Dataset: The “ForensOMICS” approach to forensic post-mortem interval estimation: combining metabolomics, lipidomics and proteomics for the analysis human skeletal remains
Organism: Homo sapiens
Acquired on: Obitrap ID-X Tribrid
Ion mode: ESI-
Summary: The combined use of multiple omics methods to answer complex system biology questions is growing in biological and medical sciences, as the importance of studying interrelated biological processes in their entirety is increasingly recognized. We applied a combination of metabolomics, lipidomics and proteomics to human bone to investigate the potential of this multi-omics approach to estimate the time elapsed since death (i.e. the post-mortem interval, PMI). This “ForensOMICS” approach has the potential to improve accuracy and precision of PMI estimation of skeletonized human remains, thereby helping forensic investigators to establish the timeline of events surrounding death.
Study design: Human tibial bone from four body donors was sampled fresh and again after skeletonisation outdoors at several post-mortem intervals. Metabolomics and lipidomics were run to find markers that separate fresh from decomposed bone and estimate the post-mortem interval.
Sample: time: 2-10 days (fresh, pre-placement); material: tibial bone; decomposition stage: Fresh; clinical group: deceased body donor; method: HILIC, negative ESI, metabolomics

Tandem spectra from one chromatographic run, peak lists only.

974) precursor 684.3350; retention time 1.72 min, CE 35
630.262 (41), 544.205 (37), 540.587 (46), 519.865 (45), 368.974 (100), 248.251 (39), 247.275 (44), 158.974 (41), 156.799 (37)

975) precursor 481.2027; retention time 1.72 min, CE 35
435.239 (100), 415.195 (63), 395.437 (54), 320.909 (48), 311.894 (52), 311.197 (47), 297.152 (60), 285.192 (53), 245.809 (45), 167.812 (51), 142.884 (61), 119.153 (51), 98.871 (54), 85.081 (50), 71.045 (55)

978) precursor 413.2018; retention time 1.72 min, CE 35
368.975 (84), 368.948 (5), 367.197 (7), 367.157 (2), 231.056 (2), 218.985 (28), 196.983 (3), 168.989 (100), 118.992 (8), 112.985 (8), 68.995 (2)

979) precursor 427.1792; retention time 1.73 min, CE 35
381.213 (51), 363.198 (29), 349.053 (35), 318.311 (30), 265.212 (34), 241.801 (28), 158.975 (39), 112.985 (100), 71.947 (26), 68.995 (35)

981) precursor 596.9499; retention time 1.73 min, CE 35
550.296 (22), 542.324 (16), 536.298 (21), 368.975 (100), 306.670 (14), 288.713 (16), 215.793 (15), 168.988 (41), 95.941 (15)

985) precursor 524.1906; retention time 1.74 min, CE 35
486.049 (38), 393.977 (50), 289.042 (40), 273.770 (47), 265.146 (72), 222.743 (35), 135.167 (41), 112.985 (100)

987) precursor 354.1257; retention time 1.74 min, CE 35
330.135 (22), 302.725 (31), 269.002 (23), 266.261 (22), 231.207 (24), 112.985 (100), 71.051 (23), 68.995 (60), 68.917 (28), 63.039 (22)

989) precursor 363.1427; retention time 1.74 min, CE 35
332.023 (17), 327.167 (26), 318.978 (100), 295.135 (27), 168.988 (83), 118.992 (26), 61.988 (69)

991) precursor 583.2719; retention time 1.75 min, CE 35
551.697 (31), 537.302 (39), 505.275 (70), 485.232 (30), 311.167 (100), 297.152 (97), 287.746 (26), 265.147 (63), 228.738 (29), 174.955 (39), 159.827 (28), 134.010 (31), 112.985 (39), 100.933 (27)

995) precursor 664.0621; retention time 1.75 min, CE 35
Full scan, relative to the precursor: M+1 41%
664.063 (100), 621.763 (4), 618.068 (5), 514.885 (5), 265.146 (12), 256.230 (4), 88.902 (3)

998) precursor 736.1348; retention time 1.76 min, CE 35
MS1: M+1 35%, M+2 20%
736.134 (100), 706.200 (1), 706.087 (23), 661.104 (2), 307.833 (2), 297.152 (2), 265.147 (2), 215.151 (1), 184.039 (2), 175.946 (1), 140.043 (1)

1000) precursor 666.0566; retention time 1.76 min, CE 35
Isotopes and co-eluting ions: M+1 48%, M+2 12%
666.057 (100), 652.054 (1), 636.059 (2), 620.064 (4), 543.037 (1), 515.042 (1), 486.029 (1), 358.999 (1), 311.167 (1), 265.147 (1), 249.054 (1), 221.059 (1), 184.039 (2)

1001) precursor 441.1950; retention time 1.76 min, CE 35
395.266 (50), 395.228 (81), 395.202 (100), 384.229 (96), 371.285 (43), 363.202 (58), 210.194 (45), 194.789 (39), 141.839 (33), 115.058 (33), 112.985 (89)

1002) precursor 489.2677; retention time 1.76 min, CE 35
457.106 (42), 447.757 (39), 442.283 (41), 421.224 (45), 401.354 (34), 383.229 (55), 329.129 (33), 266.181 (34), 258.148 (66), 245.755 (40), 236.136 (35), 233.009 (31), 230.117 (100), 212.231 (31), 192.001 (31), 162.108 (33), 112.985 (89), 105.013 (46), 101.964 (38)

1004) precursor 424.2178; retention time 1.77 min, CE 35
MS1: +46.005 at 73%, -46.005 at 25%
424.220 (52), 403.420 (43), 396.223 (86), 378.214 (100), 345.046 (50), 267.182 (64), 265.146 (69), 216.940 (39), 212.139 (64), 200.104 (40), 169.097 (45), 158.093 (66), 137.135 (48), 132.842 (45), 92.009 (39)

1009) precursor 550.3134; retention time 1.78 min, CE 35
340.953 (14), 309.174 (12), 279.161 (25), 277.182 (13), 265.146 (100), 166.918 (10), 153.898 (10), 137.080 (10), 101.110 (12), 96.959 (18), 75.977 (11)

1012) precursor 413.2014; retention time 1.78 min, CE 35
384.181 (7), 380.660 (9), 368.975 (37), 367.233 (100), 367.196 (15), 277.183 (32), 277.165 (8), 271.238 (7), 257.871 (8), 218.985 (15), 215.153 (7), 168.988 (29), 152.850 (8), 141.102 (14), 112.985 (20)

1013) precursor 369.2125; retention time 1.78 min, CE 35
369.211 (100), 336.365 (58), 325.186 (54), 323.170 (82), 254.926 (47), 179.910 (48), 169.097 (44), 157.098 (58), 146.081 (64), 99.890 (44), 69.897 (44), 66.098 (45), 66.066 (43)

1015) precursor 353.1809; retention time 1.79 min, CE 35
137.821 (22), 115.941 (20), 115.040 (21), 105.008 (24), 96.959 (100), 89.929 (23), 81.092 (21), 79.887 (22), 76.967 (26), 61.968 (29)

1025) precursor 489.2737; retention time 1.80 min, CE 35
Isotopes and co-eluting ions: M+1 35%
423.907 (4), 421.225 (10), 383.229 (8), 372.681 (4), 353.200 (6), 258.149 (100), 257.973 (5), 253.155 (4), 245.104 (6), 241.145 (4), 240.138 (19), 230.117 (66), 213.115 (5), 212.107 (8), 170.060 (29), 169.858 (3), 159.032 (6), 158.974 (4), 157.839 (4), 144.045 (33), 119.114 (4), 117.119 (4), 112.985 (10), 106.929 (4), 71.042 (4)

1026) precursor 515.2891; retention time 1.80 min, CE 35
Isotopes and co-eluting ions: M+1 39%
469.314 (2), 469.276 (7), 379.209 (2), 379.154 (20), 363.213 (2), 352.402 (2), 311.167 (100), 273.135 (2), 258.149 (69), 257.806 (2), 256.133 (31), 242.942 (4), 241.145 (2), 240.138 (12), 239.131 (6), 238.123 (4), 230.118 (2), 174.955 (7), 170.060 (18), 159.032 (4), 158.975 (4), 144.045 (22), 115.920 (2), 112.985 (12), 100.933 (4)

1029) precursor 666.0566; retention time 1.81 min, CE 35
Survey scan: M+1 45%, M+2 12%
666.057 (100), 652.054 (2), 636.059 (2), 620.065 (4), 543.038 (1), 515.043 (1), 452.020 (1), 385.002 (1), 358.998 (2), 311.166 (1), 297.151 (1), 249.055 (1), 221.060 (1), 184.039 (2)

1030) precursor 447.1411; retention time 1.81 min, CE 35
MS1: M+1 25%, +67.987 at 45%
379.154 (12), 363.213 (3), 341.181 (2), 311.167 (100), 295.227 (2), 242.942 (3), 174.955 (6), 112.985 (4)

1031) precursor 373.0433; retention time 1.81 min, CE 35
357.013 (9), 327.238 (63), 327.202 (100), 327.166 (33), 309.191 (17), 299.206 (9), 297.155 (16), 295.140 (11), 286.300 (7), 214.155 (11), 172.841 (7), 171.113 (7), 146.039 (7), 112.985 (16), 82.083 (6), 68.995 (8), 62.957 (8)

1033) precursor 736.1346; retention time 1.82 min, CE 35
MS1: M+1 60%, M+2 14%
736.134 (100), 706.088 (29), 380.159 (2), 377.265 (1), 342.657 (1), 312.169 (3), 311.167 (7), 282.064 (1), 279.006 (1), 258.149 (2), 112.985 (2)

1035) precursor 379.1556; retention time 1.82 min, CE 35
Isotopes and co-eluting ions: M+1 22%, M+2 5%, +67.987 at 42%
311.167 (100), 295.226 (3), 183.011 (7), 174.955 (4)

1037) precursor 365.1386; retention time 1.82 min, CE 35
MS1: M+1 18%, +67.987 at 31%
319.226 (3), 297.151 (100), 183.011 (7), 112.985 (10)

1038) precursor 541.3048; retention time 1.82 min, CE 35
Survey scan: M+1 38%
325.182 (7), 311.167 (16), 297.151 (6), 284.164 (11), 282.148 (100), 265.146 (10), 258.149 (68), 256.134 (7), 247.271 (6), 241.147 (5), 240.138 (11), 225.075 (5), 218.169 (5), 196.076 (5), 184.076 (50), 170.060 (21), 159.032 (7), 158.975 (6), 149.922 (5), 144.045 (25), 112.985 (11), 71.909 (6)

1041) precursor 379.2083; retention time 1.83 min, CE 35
311.167 (100), 295.226 (4), 183.011 (8), 174.955 (4)

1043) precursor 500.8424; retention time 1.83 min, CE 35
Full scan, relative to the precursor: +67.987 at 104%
454.301 (26), 454.269 (5), 426.307 (6), 422.242 (5), 421.979 (3), 410.277 (5), 402.098 (4), 369.285 (6), 365.139 (4), 300.750 (3), 297.151 (42), 265.146 (7), 264.933 (11), 258.148 (9), 256.202 (3), 252.306 (4), 248.959 (23), 241.046 (3), 226.861 (3), 204.177 (3), 180.972 (21), 180.964 (3), 158.975 (5), 152.990 (3), 112.985 (100), 104.998 (3), 100.933 (3), 84.884 (3)

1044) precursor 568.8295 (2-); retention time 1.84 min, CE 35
911.461 (5), 786.411 (6), 763.714 (5), 400.906 (6), 365.138 (10), 345.091 (5), 332.920 (24), 325.182 (12), 316.946 (22), 311.167 (30), 309.171 (7), 297.151 (38), 266.060 (4), 265.146 (8), 264.932 (20), 258.148 (22), 248.959 (56), 180.972 (22), 174.291 (3), 173.407 (30), 149.086 (4), 147.362 (4), 147.335 (4), 147.325 (6), 147.316 (13), 147.306 (9), 147.296 (7), 147.286 (3), 143.539 (4), 122.477 (3), 112.985 (100), 107.670 (3)

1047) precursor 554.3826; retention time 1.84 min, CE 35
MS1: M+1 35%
523.525 (2), 508.300 (2), 494.288 (4), 316.946 (3), 311.167 (12), 297.152 (4), 269.211 (3), 258.149 (100), 249.962 (3), 248.959 (5), 241.146 (4), 240.138 (11), 170.060 (15), 159.032 (3), 144.045 (18), 112.985 (14)

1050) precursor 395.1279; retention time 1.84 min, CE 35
327.180 (5), 311.167 (100), 293.210 (3), 242.942 (3), 183.011 (6), 174.955 (13), 146.960 (5)

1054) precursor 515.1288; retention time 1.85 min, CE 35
393.904 (2), 379.154 (16), 363.213 (7), 311.167 (100), 295.227 (6), 284.164 (6), 268.835 (2), 258.149 (98), 256.133 (45), 242.943 (4), 240.138 (13), 239.130 (12), 230.118 (4), 226.965 (4), 221.772 (2), 214.159 (2), 196.076 (3), 174.955 (11), 170.060 (19), 159.032 (7), 158.976 (3), 144.045 (31), 114.123 (2), 112.985 (13), 78.923 (2)

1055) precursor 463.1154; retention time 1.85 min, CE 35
417.320 (7), 379.183 (2), 379.155 (10), 375.273 (4), 357.262 (14), 327.178 (3), 315.193 (2), 311.221 (3), 311.167 (100), 295.225 (2), 242.942 (5), 174.955 (16), 146.960 (2), 112.985 (5), 100.933 (2)

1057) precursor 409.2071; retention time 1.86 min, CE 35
345.080 (3), 331.353 (3), 325.182 (100), 258.149 (2), 246.118 (2), 183.011 (7), 157.046 (3), 143.081 (2), 120.835 (2), 96.959 (6), 87.985 (3), 77.111 (3), 76.878 (2), 70.943 (3)

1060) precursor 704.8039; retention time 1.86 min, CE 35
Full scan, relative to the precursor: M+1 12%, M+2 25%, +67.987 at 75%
632.678 (6), 548.885 (6), 332.923 (7), 316.948 (34), 277.184 (8), 258.149 (14), 255.042 (6), 248.961 (46), 180.973 (21), 112.986 (100), 105.019 (6)

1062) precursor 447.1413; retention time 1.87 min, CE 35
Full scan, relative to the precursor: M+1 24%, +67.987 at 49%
379.154 (12), 363.213 (7), 315.194 (2), 311.167 (100), 295.226 (7), 195.139 (2), 174.955 (6), 112.985 (4)

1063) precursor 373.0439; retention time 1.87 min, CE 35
357.011 (32), 327.239 (97), 327.202 (100), 258.148 (35), 213.235 (29), 136.890 (22), 112.985 (66), 105.012 (21), 87.936 (24), 82.912 (22), 68.995 (30)

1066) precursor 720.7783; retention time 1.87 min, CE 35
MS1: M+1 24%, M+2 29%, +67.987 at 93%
589.967 (13), 589.287 (16), 519.687 (15), 424.406 (13), 332.922 (13), 316.948 (22), 262.922 (12), 259.802 (12), 248.960 (26), 248.093 (11), 232.955 (13), 187.107 (12), 180.974 (15), 169.176 (12), 137.978 (12), 112.986 (100), 97.863 (12), 94.095 (12)
